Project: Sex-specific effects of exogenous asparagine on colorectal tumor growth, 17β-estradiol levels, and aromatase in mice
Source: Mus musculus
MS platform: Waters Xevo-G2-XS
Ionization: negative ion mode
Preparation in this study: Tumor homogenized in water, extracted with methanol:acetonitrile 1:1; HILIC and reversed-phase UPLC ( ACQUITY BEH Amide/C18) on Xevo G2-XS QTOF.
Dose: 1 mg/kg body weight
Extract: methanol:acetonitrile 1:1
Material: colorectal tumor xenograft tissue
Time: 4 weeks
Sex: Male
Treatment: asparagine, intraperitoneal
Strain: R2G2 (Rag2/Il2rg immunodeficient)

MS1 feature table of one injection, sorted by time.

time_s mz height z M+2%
248 565.173 1.3e4 1 5
252 130.086 6.6e4 1 1
253 385.160 1.7e4 1 -
258 218.102 8.9e4 1 -
258 160.060 3.6e4 1 -
258 439.191 1.7e4 1 6
259 381.148 1.8e4 1 -
261 385.160 1.5e4 1 6
266 146.044 2.4e4 - -
281 499.048 2.6e4 1 18
281 124.006 5.8e5 1 3
281 249.020 1.9e4 1 10
286 146.044 2.8e4 1 2
288 180.064 1.3e4 - -
289 128.034 6.9e4 1 -
294 114.055 2.9e4 1 -
295 352.945 1.0e5 1 19
295 338.928 2.0e4 1 22
295 156.990 1.5e5 1 6
295 450.919 5.3e4 1 25
295 254.964 4.2e4 1 14
295 548.897 2.2e4 1 38
295 646.873 1.9e4 1 45
295 142.973 1.6e4 1 8
318 135.028 2.2e4 1 1
323 469.028 4.1e4 1 3
323 291.007 2.9e4 1 2
323 127.000 2.8e4 1 1
323 373.010 2.4e4 1 3
323 455.011 1.5e4 1 3
323 209.003 1.4e4 1 -
323 633.033 1.3e4 1 -
323 427.017 1.3e4 1 4
324 141.016 3.0e5 1 1
324 305.021 1.2e5 1 2
324 387.026 8.0e4 1 2
324 223.019 6.6e4 1 1
324 551.029 2.6e4 1 4
324 574.990 2.0e4 1 10
324 656.994 1.6e4 1 -
324 492.988 1.5e4 1 -
324 345.013 1.7e4 1 3
325 410.986 2.0e4 1 -
326 246.979 1.3e4 1 -
333 436.163 1.4e4 1 3
333 283.112 7.1e4 1 1
333 130.060 1.5e4 1 -
337 245.042 1.6e4 1 -
359 145.061 4.2e4 1 1
359 127.049 1.3e4 - -
375 179.055 4.5e4 1 1
378 634.069 1.7e4 1 -
380 214.048 1.7e4 1 -
384 188.054 3.0e4 1 1
386 378.097 1.4e4 1 8
389 174.039 1.8e5 1 1
389 130.048 1.3e4 1 -
390 128.034 3.4e4 1 -
390 146.044 8.8e4 1 1
401 133.014 9.8e4 1 1
401 115.002 3.7e4 - -
426 96.958 2.9e4 - -
428 606.074 2.3e5 1 3
430 333.058 1.4e4 1 3
431 238.889 2.0e4 - -
436 601.136 2.2e4 1 6
436 503.159 1.9e4 1 6
439 445.051 2.3e4 1 4
440 565.047 7.7e4 1 4
450 140.009 1.5e4 1 1
450 354.059 1.4e4 1 -
452 489.054 1.5e4 2 -
464 168.041 1.7e4 1 -
465 402.994 3.8e4 1 3
471 191.018 2.6e4 1 -
474 579.027 3.8e4 1 4
476 665.213 4.3e4 1 7
476 302.050 1.4e4 1 4
480 318.856 1.8e4 - -
484 611.146 3.9e5 1 9
484 305.068 2.9e4 2 -
489 338.988 2.2e4 1 2
576 172.956 2.2e4 - -
577 154.945 1.5e4 - -
605 212.074 2.8e5 1 4
